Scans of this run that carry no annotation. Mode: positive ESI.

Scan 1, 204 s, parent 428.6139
Peak;m/z;intensité
1;133.089;480
2;135.102;381
3;155.098;397
4;175.099;366
5;177.049;427
6;177.110;999
7;199.123;465
8;221.146;442
9;243.150;671
10;244.989;442
11;245.123;557
12;265.162;618
13;288.181;374
14;307.669;412
15;336.905;412
16;404.187;458
17;411.221;374
18;426.256;496

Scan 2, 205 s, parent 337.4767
Peak;m/z;intensité
1;170.029;713
2;181.120;713
3;185.047;745
4;187.982;697
5;222.034;618
6;225.107;491
7;261.076;682
8;261.111;491
9;274.886;618
10;283.174;507
11;293.181;697
12;295.204;666
13;301.099;999
14;323.175;602
15;326.093;523
16;335.122;920
17;335.172;777
18;335.220;460

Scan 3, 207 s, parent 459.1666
Peak;m/z;intensité
1;133.083;507
2;210.117;500
3;215.178;348
4;221.138;727
5;232.123;416
6;233.147;454
7;241.981;371
8;243.900;348
9;265.170;394
10;312.099;401
11;351.215;416
12;366.146;424
13;414.750;356
14;431.520;462
15;437.283;356
16;450.277;999
17;453.226;363
18;457.199;560

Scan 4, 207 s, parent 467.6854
Peak;m/z;intensité
1;133.089;643
2;184.072;465
3;251.083;534
4;251.127;504
5;254.131;544
6;269.099;455
7;319.147;633
8;331.081;475
9;414.106;534
10;447.245;504
11;450.275;455
12;459.293;445
13;461.267;999
14;461.770;801
15;461.933;445
16;462.272;455
17;465.180;435
18;465.242;663

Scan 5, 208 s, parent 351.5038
Peak;m/z;intensité
1;139.041;859
2;140.089;999
3;165.090;719
4;181.051;919
5;192.018;799
6;197.127;799
7;201.989;799
8;218.180;859
9;227.016;999
10;228.791;799
11;254.062;839
12;269.047;619
13;293.130;819
14;302.302;639
15;311.053;859
16;333.195;839
17;349.123;779
18;349.261;899

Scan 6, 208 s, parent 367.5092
Peak;m/z;intensité
1;75.921;453
2;90.918;525
3;101.057;432
4;103.057;618
5;121.036;443
6;208.852;566
7;234.130;402
8;251.125;515
9;252.121;474
10;275.923;412
11;278.945;515
12;286.058;432
13;291.113;463
14;308.151;381
15;347.159;412
16;348.187;505
17;356.158;391
18;365.189;999

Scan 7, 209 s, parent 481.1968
Peak;m/z;intensité
1;133.089;460
2;144.087;490
3;166.088;607
4;177.107;431
5;254.141;607
6;275.180;421
7;276.155;539
8;316.692;451
9;342.122;431
10;353.187;421
11;397.262;441
12;423.270;480
13;432.136;549
14;458.221;411
15;459.278;490
16;461.254;421
17;472.285;578
18;473.291;999

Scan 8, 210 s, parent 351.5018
Peak;m/z;intensité
1;179.104;567
2;192.087;716
3;219.858;513
4;229.212;580
5;230.062;661
6;235.093;472
7;249.161;472
8;254.106;810
9;265.152;661
10;293.128;999
11;293.167;500
12;313.176;540
13;313.215;472
14;324.228;513
15;349.123;688
16;349.175;553
17;349.205;553
18;349.287;567

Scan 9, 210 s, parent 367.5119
Peak;m/z;intensité
1;179.931;464
2;192.118;488
3;209.134;535
4;211.864;547
5;222.750;511
6;239.003;535
7;250.967;440
8;293.137;547
9;305.134;464
10;309.165;428
11;309.189;452
12;310.170;452
13;313.229;416
14;333.198;464
15;347.193;452
16;349.201;595
17;365.138;452
18;365.190;999

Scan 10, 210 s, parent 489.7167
Peak;m/z;intensité
1;124.078;446
2;127.038;410
3;153.061;410
4;221.134;428
5;221.164;419
6;233.160;384
7;351.029;392
8;384.183;419
9;424.904;446
10;445.887;553
11;454.129;490
12;468.258;437
13;472.235;473
14;480.797;642
15;481.292;535
16;483.278;999
17;487.180;482
18;488.046;401

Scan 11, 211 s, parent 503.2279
Peak;m/z;intensité
1;210.112;552
2;249.144;521
3;252.169;542
4;255.141;680
5;256.159;584
6;263.948;542
7;276.151;999
8;295.686;574
9;296.190;595
10;308.200;616
11;383.754;563
12;433.116;542
13;465.163;542
14;472.274;531
15;494.304;882
16;494.339;680
17;494.806;850
18;495.302;999

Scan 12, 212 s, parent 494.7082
Peak;m/z;intensité
1;103.042;887
2;120.036;690
3;135.012;690
4;173.070;999
5;199.008;535
6;199.122;676
7;245.831;577
8;265.171;549
9;285.993;816
10;304.120;816
11;333.158;549
12;375.717;620
13;437.949;760
14;439.249;577
15;454.909;577
16;477.228;690
17;479.561;647
18;492.286;591

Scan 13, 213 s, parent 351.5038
Peak;m/z;intensité
1;114.941;403
2;120.108;427
3;126.096;338
4;155.036;459
5;160.125;346
6;177.110;419
7;182.058;346
8;216.871;419
9;235.092;999
10;277.096;330
11;279.165;419
12;287.145;492
13;294.193;435
14;314.205;475
15;326.097;483
16;334.307;435
17;349.187;346
18;349.852;379

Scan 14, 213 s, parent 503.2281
Peak;m/z;intensité
1;103.038;775
2;134.006;741
3;173.179;758
4;189.039;758
5;233.740;844
6;250.141;999
7;265.164;792
8;339.151;741
9;353.014;809
10;371.246;827
11;389.143;862
12;403.203;758
13;413.139;809
14;415.289;913
15;422.128;982
16;428.261;775
17;495.935;879
18;500.723;896

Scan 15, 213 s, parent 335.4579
Peak;m/z;intensité
1;91.052;999
2;107.047;629
3;190.099;777
4;214.073;500
5;216.974;537
6;230.868;777
7;234.072;796
8;241.196;796
9;253.032;999
10;277.137;518
11;296.100;740
12;320.047;685
13;332.719;148
14;333.133;611
15;333.165;629

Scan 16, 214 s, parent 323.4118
Peak;m/z;intensité
1;109.875;516
2;114.034;242
3;174.023;677
4;195.065;790
5;201.026;322
6;237.950;709
7;239.918;645
8;243.174;532
9;250.144;757
10;262.134;387
11;267.274;580
12;272.136;757
13;272.159;355
14;281.142;951
15;285.276;999
16;309.122;838
17;321.160;596
18;321.272;532

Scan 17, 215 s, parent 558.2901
Peak;m/z;intensité
1;140.966;510
2;177.115;684
3;182.051;488
4;219.100;586
5;252.045;521
6;253.098;500
7;280.089;500
8;304.068;488
9;342.953;532
10;403.851;564
11;430.239;694
12;527.326;575
13;546.834;640
14;549.316;706
15;555.349;999
16;555.854;554
17;556.357;814
18;556.704;651

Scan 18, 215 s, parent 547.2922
Peak;m/z;intensité
1;133.088;709
2;155.098;510
3;157.081;500
4;177.108;660
5;182.050;450
6;210.111;530
7;254.137;530
8;267.131;469
9;309.906;479
10;317.698;630
11;339.114;450
12;340.160;460
13;476.012;489
14;529.404;440
15;538.340;999
16;541.812;500
17;545.158;619
18;545.258;579

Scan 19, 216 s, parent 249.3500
Peak;m/z;intensité
1;121.098;548
2;125.059;725
3;127.072;693
4;128.996;822
5;132.081;596
6;133.882;822
7;160.997;806
8;166.981;757
9;174.037;709
10;176.970;629
11;194.083;999
12;205.082;773
13;207.016;548
14;207.130;822
15;216.145;693
16;219.115;870
17;233.062;612
18;247.073;806

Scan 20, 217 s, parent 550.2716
Peak;m/z;intensité
1;175.099;763
2;219.083;926
3;249.145;853
4;267.151;708
5;293.170;781
6;305.130;799
7;309.161;744
8;309.192;708
9;371.104;799
10;380.110;962
11;388.205;690
12;425.088;744
13;462.185;763
14;492.309;835
15;495.222;763
16;538.322;999
17;540.156;817
18;547.416;835

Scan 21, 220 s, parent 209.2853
Peak;m/z;intensité
1;95.088;919
2;137.096;879
3;143.956;959
4;162.970;699
5;169.129;999
6;170.011;719
7;170.078;160
8;191.143;739

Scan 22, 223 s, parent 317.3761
Peak;m/z;intensité
1;117.058;568
2;132.108;637
3;169.119;758
4;190.132;672
5;202.113;861
6;211.077;723
7;225.059;689
8;227.001;809
9;250.941;741
10;256.066;878
11;256.267;741
12;259.058;775
13;271.129;654
14;274.075;930
15;283.101;672
16;292.922;844
17;297.173;999
18;315.232;741

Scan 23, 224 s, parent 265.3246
Peak;m/z;intensité
1;97.853;396
2;115.057;477
3;117.070;504
4;145.064;423
5;147.075;423
6;156.989;441
7;159.047;360
8;159.090;432
9;160.075;522
10;167.072;864
11;173.060;738
12;181.002;459
13;187.072;405
14;190.058;999
15;205.087;720
16;215.079;441
17;217.079;846
18;235.099;378

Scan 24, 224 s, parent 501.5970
Peak;m/z;intensité
1;117.071;101
2;133.059;99
3;137.063;103
4;149.034;91
5;159.125;105
6;162.072;91
7;173.101;133
8;233.114;95
9;238.064;86
10;253.130;95
11;303.091;105
12;333.253;110
13;441.152;999
14;442.152;280
15;443.157;89
16;445.282;95
17;483.210;158
18;499.700;120

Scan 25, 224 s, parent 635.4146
Peak;m/z;intensité
1;102.065;846
2;133.086;762
3;177.110;677
4;227.010;830
5;243.121;779
6;301.897;779
7;309.686;762
8;319.147;762
9;325.078;999
10;339.712;948
11;383.789;948
12;496.162;711
13;499.122;694
14;515.815;779
15;548.115;711
16;557.226;728
17;626.380;762
18;629.416;897

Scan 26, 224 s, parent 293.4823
Peak;m/z;intensité
1;122.036;286
2;147.044;324
3;160.134;999
4;161.061;324
5;168.982;211
6;173.135;232
7;192.051;275
8;195.099;216
9;224.013;221
10;234.075;335
11;235.096;178
12;248.126;216
13;253.190;216
14;274.069;189
15;275.154;173
16;279.175;178
17;291.156;232
18;291.195;324

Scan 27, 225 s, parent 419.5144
Peak;m/z;intensité
1;113.010;280
2;123.049;280
3;133.087;303
4;155.137;285
5;157.076;325
6;167.072;708
7;190.055;285
8;191.069;280
9;205.084;999
10;235.091;445
11;247.120;291
12;265.108;577
13;266.113;342
14;311.218;268
15;330.103;348
16;343.118;400
17;355.084;274
18;401.158;565

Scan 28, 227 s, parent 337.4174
Peak;m/z;intensité
1;113.996;595
2;151.073;607
3;170.130;714
4;181.128;714
5;186.919;678
6;217.012;488
7;222.082;523
8;223.067;369
9;247.086;500
10;252.940;464
11;265.145;369
12;271.090;512
13;277.107;500
14;295.088;404
15;322.168;547
16;335.140;381
17;335.175;999
18;335.231;618

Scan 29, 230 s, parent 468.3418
Peak;m/z;intensité
1;127.074;654
2;168.107;630
3;177.111;999
4;199.123;606
5;210.122;606
6;214.120;559
7;224.994;630
8;247.136;571
9;265.163;619
10;287.752;595
11;287.837;654
12;295.177;702
13;309.165;702
14;322.139;678
15;372.235;619
16;424.125;797
17;448.217;654
18;461.920;630

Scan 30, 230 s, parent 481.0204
Peak;m/z;intensité
1;151.076;466
2;155.098;415
3;188.103;796
4;210.117;677
5;243.171;584
6;250.796;415
7;251.190;432
8;254.141;593
9;285.852;500
10;287.182;449
11;359.149;415
12;376.211;567
13;399.990;542
14;473.299;821
15;474.954;999
16;476.942;491
17;477.281;593
18;479.266;559

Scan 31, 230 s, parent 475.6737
Peak;m/z;intensité
1;155.098;545
2;177.110;878
3;199.117;464
4;210.119;565
5;221.134;999
6;234.142;484
7;243.152;585
8;257.820;585
9;265.166;979
10;289.094;575
11;291.191;515
12;293.068;636
13;298.161;535
14;331.197;616
15;367.216;495
16;371.221;515
17;462.515;626
18;469.269;515

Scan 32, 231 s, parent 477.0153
Peak;m/z;intensité
1;133.087;775
2;155.099;580
3;177.113;762
4;188.110;250
5;199.122;520
6;221.136;775
7;232.131;533
8;237.138;233
9;243.148;999
10;265.160;428
11;287.180;313
12;309.185;483
13;324.733;233
14;381.236;267
15;457.672;237
16;469.300;288
17;474.949;449
18;475.252;643

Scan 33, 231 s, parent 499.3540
Peak;m/z;intensité
1;102.069;489
2;124.089;532
3;133.088;627
4;188.101;563
5;214.927;500
6;254.138;563
7;265.162;882
8;309.172;521
9;315.193;510
10;322.947;585
11;323.852;627
12;344.215;532
13;350.086;521
14;442.158;723
15;470.753;627
16;496.954;999
17;497.197;510
18;497.286;648

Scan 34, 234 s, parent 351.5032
Peak;m/z;intensité
1;117.070;500
2;158.931;587
3;162.052;650
4;211.130;425
5;211.777;437
6;227.111;712
7;231.137;462
8;261.108;450
9;267.788;512
10;273.161;624
11;274.263;487
12;279.134;624
13;283.898;475
14;305.169;462
15;333.165;437
16;333.205;512
17;333.252;562
18;349.198;999

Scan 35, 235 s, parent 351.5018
Peak;m/z;intensité
1;121.045;293
2;198.069;250
3;209.062;335
4;236.935;314
5;267.154;385
6;279.121;185
7;280.039;314
8;280.079;335
9;289.148;278
10;290.960;171
11;293.136;257
12;299.227;185
13;305.982;171
14;311.197;185
15;319.100;371
16;323.809;185
17;335.909;221
18;349.196;999

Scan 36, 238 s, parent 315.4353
Peak;m/z;intensité
1;74.874;999
2;132.042;799
3;141.065;600
4;143.090;799
5;149.058;890
6;188.006;563
7;190.091;836
8;199.070;708
9;209.119;781
10;228.803;708
11;247.083;763
12;250.038;999
13;259.167;726
14;261.108;908
15;279.195;854
16;294.036;581
17;297.125;690
18;313.162;636

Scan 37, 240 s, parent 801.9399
Peak;m/z;intensité
1;207.107;785
2;222.064;946
3;237.101;714
4;242.083;785
5;267.161;767
6;282.117;803
7;368.212;838
8;387.140;803
9;416.210;767
10;451.868;714
11;490.461;999
12;519.967;749
13;528.704;696
14;549.233;910
15;569.184;785
16;586.144;749
17;688.154;874
18;695.648;785

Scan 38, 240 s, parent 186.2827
Peak;m/z;intensité
1;96.008;364
2;106.903;262
3;111.121;449
4;121.100;279
5;125.991;330
6;127.054;415
7;127.091;398
8;128.060;339
9;143.955;449
10;145.105;999
11;148.122;144
12;163.115;880
13;180.125;610

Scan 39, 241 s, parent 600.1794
Peak;m/z;intensité
1;102.071;521
2;124.080;999
3;125.068;547
4;133.085;791
5;177.110;547
6;194.091;469
7;221.137;843
8;243.151;452
9;307.188;460
10;323.129;460
11;324.070;495
12;370.740;460
13;522.292;521
14;585.052;513
15;595.021;738
16;597.361;547
17;598.048;625
18;598.363;573

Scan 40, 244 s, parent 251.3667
Peak;m/z;intensité
1;114.100;548
2;167.043;935
3;184.018;661
4;193.120;548
5;194.963;258
6;203.121;709
7;222.049;935
8;232.971;741
9;242.185;81
10;249.110;999

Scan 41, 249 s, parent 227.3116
Peak;m/z;intensité
1;96.936;783
2;98.962;600
3;100.929;800
4;111.077;650
5;122.836;832
6;138.966;566
7;158.003;966
8;163.936;566
9;183.921;466
10;184.777;600
11;186.955;516
12;208.168;766
13;209.062;616
14;210.156;683
15;211.150;999
16;217.117;733
17;218.777;949
18;220.135;699

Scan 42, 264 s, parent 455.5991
Peak;m/z;intensité
1;75.926;715
2;125.090;641
3;126.879;626
4;166.087;865
5;188.107;671
6;193.111;760
7;203.101;805
8;214.097;626
9;223.942;850
10;225.122;715
11;313.866;820
12;332.127;596
13;345.911;596
14;414.252;730
15;424.219;596
16;446.938;999
17;453.252;626
18;453.663;850

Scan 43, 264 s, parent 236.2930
Peak;m/z;intensité
1;105.035;568
2;107.086;610
3;127.108;347
4;139.010;452
5;142.995;452
6;167.056;568
7;183.034;652
8;191.055;505
9;192.962;347
10;199.129;999
11;200.141;463
12;202.088;442
13;203.135;515
14;209.059;558
15;217.108;315
16;221.022;358
17;227.060;473
18;231.113;494

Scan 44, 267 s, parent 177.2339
Peak;m/z;intensité
1;135.014;387
2;140.046;377
3;146.071;449
4;158.116;999
5;170.065;479

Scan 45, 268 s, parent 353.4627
Peak;m/z;intensité
1;92.897;642
2;111.115;714
3;121.004;839
4;133.107;999
5;137.091;624
6;163.110;714
7;176.085;446
8;191.079;928
9;261.079;785
10;267.164;571
11;276.204;642
12;291.127;875
13;291.215;660
14;314.148;553
15;325.889;375
16;338.210;642
17;351.178;392
18;351.211;589

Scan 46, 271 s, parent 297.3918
Peak;m/z;intensité
1;107.051;999
2;107.070;342
3;112.080;280
4;133.061;421
5;143.000;315
6;151.144;298
7;169.006;552
8;190.080;438
9;199.034;482
10;219.080;543
11;239.084;359
12;254.125;245
13;256.000;298
14;257.247;298
15;267.125;377
16;283.078;280
17;295.112;412
18;295.201;456

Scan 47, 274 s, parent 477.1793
Peak;m/z;intensité
1;161.885;579
2;177.113;874
3;196.084;601
4;204.766;681
5;233.071;556
6;235.798;806
7;237.107;590
8;238.147;613
9;243.149;556
10;274.145;693
11;336.161;556
12;391.974;556
13;447.885;545
14;448.702;999
15;453.904;647
16;457.251;579
17;462.481;670
18;475.540;760

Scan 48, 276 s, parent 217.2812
Peak;m/z;intensité
1;150.014;913
2;157.084;829
3;167.118;913
4;171.967;765
5;195.107;871
6;200.950;850
7;201.023;999
8;203.000;595

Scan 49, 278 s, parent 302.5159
Peak;m/z;intensité
1;94.074;250
2;135.003;351
3;151.002;239
4;170.200;287
5;183.175;213
6;193.070;239
7;203.025;202
8;234.218;266
9;236.237;478
10;237.058;255
11;237.231;244
12;239.253;250
13;244.986;319
14;254.255;255
15;266.247;999
16;267.247;537
17;276.148;223
18;300.195;207

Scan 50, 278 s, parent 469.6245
Peak;m/z;intensité
1;77.104;846
2;133.082;753
3;168.107;630
4;186.990;753
5;188.099;953
6;195.107;615
7;244.728;891
8;253.114;815
9;265.197;646
10;272.208;707
11;325.986;861
12;327.118;707
13;357.168;722
14;416.178;999
15;416.738;630
16;449.077;707
17;453.201;630
18;467.148;646

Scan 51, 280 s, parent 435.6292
Peak;m/z;intensité
1;134.015;232
2;163.069;248
3;181.091;349
4;246.137;372
5;250.916;364
6;251.045;286
7;277.167;318
8;300.992;310
9;344.200;294
10;350.712;302
11;359.194;302
12;367.262;232
13;373.119;263
14;374.119;333
15;381.256;286
16;411.140;294
17;433.220;999
18;433.255;627

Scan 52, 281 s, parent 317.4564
Peak;m/z;intensité
1;130.058;236
2;136.115;116
3;171.139;281
4;182.134;219
5;187.145;129
6;217.194;156
7;220.951;125
8;258.153;165
9;269.142;170
10;277.244;107
11;279.228;116
12;281.168;152
13;282.178;192
14;297.115;227
15;298.055;161
16;299.183;664
17;300.187;192
18;315.221;999

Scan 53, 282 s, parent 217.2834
Peak;m/z;intensité
1;136.863;981
2;157.808;869
3;161.956;629
4;163.049;999
5;163.878;740
6;174.987;832
7;176.209;222
8;177.052;962
9;177.100;944
10;177.956;629
11;187.115;906
12;194.921;666
13;199.068;869
14;199.171;703

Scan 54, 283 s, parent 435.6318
Peak;m/z;intensité
1;135.081;758
2;169.133;740
3;210.078;689
4;221.137;999
5;228.135;672
6;230.878;500
7;245.133;586
8;261.153;689
9;271.900;517
10;275.200;654
11;347.122;517
12;353.127;809
13;365.279;620
14;373.188;895
15;390.970;672
16;395.076;586
17;397.266;689
18;404.999;999

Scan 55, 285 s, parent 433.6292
Peak;m/z;intensité
1;97.075;999
2;147.921;781
3;214.895;781
4;271.920;582
5;272.192;708
6;283.175;727
7;307.108;636
8;309.071;654
9;318.100;854
10;335.177;545
11;365.279;781
12;375.209;727
13;383.135;745
14;399.240;636
15;400.257;582
16;415.229;545
17;416.263;654
18;418.247;654

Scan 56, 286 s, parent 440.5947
Peak;m/z;intensité
1;200.125;822
2;201.147;709
3;205.054;564
4;238.009;951
5;278.152;532
6;290.144;628
7;294.221;870
8;300.885;741
9;310.268;580
10;318.299;580
11;322.211;500
12;323.219;548
13;394.104;999
14;399.995;580
15;407.261;677
16;425.216;516
17;438.279;596
18;438.329;709

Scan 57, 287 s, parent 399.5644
Peak;m/z;intensité
1;111.086;999
2;124.995;678
3;155.123;678
4;187.058;910
5;211.132;803
6;227.130;660
7;251.127;803
8;258.233;660
9;307.153;624
10;308.994;785
11;343.216;731
12;346.122;642
13;347.972;999
14;348.072;714
15;356.150;981
16;380.220;767
17;383.232;606
18;397.186;624

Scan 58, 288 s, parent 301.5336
Peak;m/z;intensité
1;117.071;169
2;130.063;211
3;209.966;206
4;210.084;206
5;215.184;183
6;240.233;999
7;240.267;164
8;241.227;211
9;241.251;178
10;242.028;188
11;242.210;169
12;257.246;150
13;258.255;117
14;259.000;122
15;261.938;225
16;267.255;155
17;289.825;131
18;299.185;563

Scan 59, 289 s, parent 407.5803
Peak;m/z;intensité
1;143.107;478
2;157.099;307
3;198.123;273
4;215.122;999
5;219.015;290
6;277.177;384
7;289.141;282
8;314.131;367
9;334.045;418
10;347.983;299
11;359.175;435
12;365.024;290
13;370.939;324
14;377.107;282
15;389.198;307
16;401.229;452
17;405.214;333
18;405.260;341

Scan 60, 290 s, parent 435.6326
Peak;m/z;intensité
1;93.070;684
2;101.079;719
3;111.046;806
4;112.943;754
5;156.969;789
6;223.885;736
7;233.151;684
8;245.081;771
9;253.130;719
10;263.018;999
11;281.119;999
12;301.286;876
13;313.074;754
14;318.863;684
15;330.741;684
16;388.261;841
17;395.230;789
18;426.694;684

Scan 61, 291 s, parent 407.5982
Peak;m/z;intensité
1;105.054;759
2;144.094;699
3;154.091;679
4;215.120;639
5;219.077;399
6;278.969;859
7;316.972;639
8;337.147;899
9;341.118;739
10;341.228;559
11;355.111;679
12;365.127;739
13;365.188;939
14;369.175;819
15;380.825;799
16;387.168;500
17;405.188;839
18;405.225;999

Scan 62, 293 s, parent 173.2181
Peak;m/z;intensité
1;95.009;826
2;108.037;999
3;126.964;978
4;133.077;978
5;153.127;804
6;155.103;891
7;160.075;956
8;167.983;674
9;171.008;804
10;171.068;674

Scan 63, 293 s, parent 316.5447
Peak;m/z;intensité
1;120.088;237
2;130.997;227
3;135.005;247
4;151.042;222
5;194.993;217
6;201.015;247
7;214.211;217
8;226.094;257
9;249.243;257
10;250.253;227
11;251.995;282
12;252.071;247
13;263.083;222
14;265.207;257
15;280.262;999
16;281.265;737
17;287.156;247
18;298.266;373

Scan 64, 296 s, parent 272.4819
Peak;m/z;intensité
1;140.105;879
2;142.884;899
3;188.064;599
4;193.211;500
5;218.974;220
6;231.970;999
7;257.153;839

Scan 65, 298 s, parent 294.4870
Peak;m/z;intensité
1;119.083;546
2;129.071;259
3;160.134;999
4;161.139;518
5;175.112;333
6;185.148;388
7;213.225;102
8;233.807;268
9;235.090;305
10;235.773;157
11;236.287;250
12;241.199;370
13;249.183;194
14;251.178;342
15;255.274;351
16;265.103;176
17;279.132;305

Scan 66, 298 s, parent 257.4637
Peak;m/z;intensité
1;103.075;471
2;112.983;528
3;117.088;171
4;136.986;528
5;167.054;571
6;170.011;614
7;172.868;671
8;186.865;71
9;199.204;186
10;203.178;514
11;215.117;500
12;215.137;300
13;219.015;685
14;219.109;999
15;227.073;428
16;239.235;485
17;255.179;599
18;255.246;842

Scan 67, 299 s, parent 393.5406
Peak;m/z;intensité
1;109.973;856
2;167.033;821
3;171.037;660
4;196.081;999
5;227.118;767
6;227.178;696
7;238.970;856
8;247.130;731
9;255.211;821
10;262.995;821
11;277.181;678
12;297.135;803
13;337.110;785
14;350.012;821
15;372.900;714
16;377.231;660
17;391.202;839
18;391.273;821

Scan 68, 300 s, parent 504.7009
Peak;m/z;intensité
1;175.107;721
2;239.136;851
3;249.145;721
4;277.108;814
5;333.162;851
6;379.196;999
7;380.662;833
8;392.147;833
9;393.981;740
10;416.856;888
11;426.275;833
12;459.094;759
13;462.164;851
14;462.549;740
15;466.232;851
16;477.146;925
17;488.296;759
18;502.234;759

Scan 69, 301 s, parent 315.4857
Peak;m/z;intensité
1;91.056;670
2;93.068;605
3;135.005;999
4;198.103;434
5;202.858;578
6;206.996;657
7;221.010;421
8;253.111;828
9;263.241;749
10;276.330;526
11;279.132;394
12;279.238;591
13;279.923;539
14;280.263;684
15;281.246;631
16;298.268;526
17;299.214;394
18;313.208;342

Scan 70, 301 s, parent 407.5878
Peak;m/z;intensité
1;131.079;791
2;135.001;980
3;171.045;999
4;193.051;641
5;206.118;603
6;231.105;641
7;243.125;905
8;285.174;811
9;294.877;735
10;301.141;698
11;304.204;905
12;314.099;660
13;315.985;622
14;319.901;754
15;323.233;603
16;380.903;980
17;405.184;660
18;405.232;980

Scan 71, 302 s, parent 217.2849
Peak;m/z;intensité
1;135.146;938
2;155.110;795
3;157.104;713
4;174.985;856
5;177.076;999
6;186.116;734
7;196.014;876
8;196.034;265
9;196.117;306
10;215.120;693
11;215.257;836

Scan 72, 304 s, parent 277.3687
Peak;m/z;intensité
1;107.094;767
2;108.999;553
3;177.005;946
4;189.042;571
5;211.844;999
6;215.897;446
7;221.040;482
8;229.059;107
9;234.118;821
10;237.147;785
11;275.256;732

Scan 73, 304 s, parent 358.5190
Peak;m/z;intensité
1;104.067;428
2;118.921;714
3;131.086;999
4;171.902;624
5;193.851;107
6;227.049;642
7;235.914;767
8;261.025;714
9;280.913;500
10;293.215;588
11;341.258;803
12;342.192;588
13;344.204;500
14;356.282;410

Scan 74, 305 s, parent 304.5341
Peak;m/z;intensité
1;115.033;294
2;118.132;328
3;122.085;322
4;130.058;335
5;145.099;253
6;149.068;198
7;161.058;240
8;189.044;253
9;197.177;294
10;256.258;240
11;263.990;335
12;267.187;109
13;268.263;999
14;270.265;294
15;285.278;192
16;286.272;246
17;287.274;253
18;289.199;178

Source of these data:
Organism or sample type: Homo sapiens
Mass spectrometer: maXis
Method: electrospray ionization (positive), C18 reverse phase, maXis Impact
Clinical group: healthy
Material: skin swab
Extract: ethanol-water (1:1)
Data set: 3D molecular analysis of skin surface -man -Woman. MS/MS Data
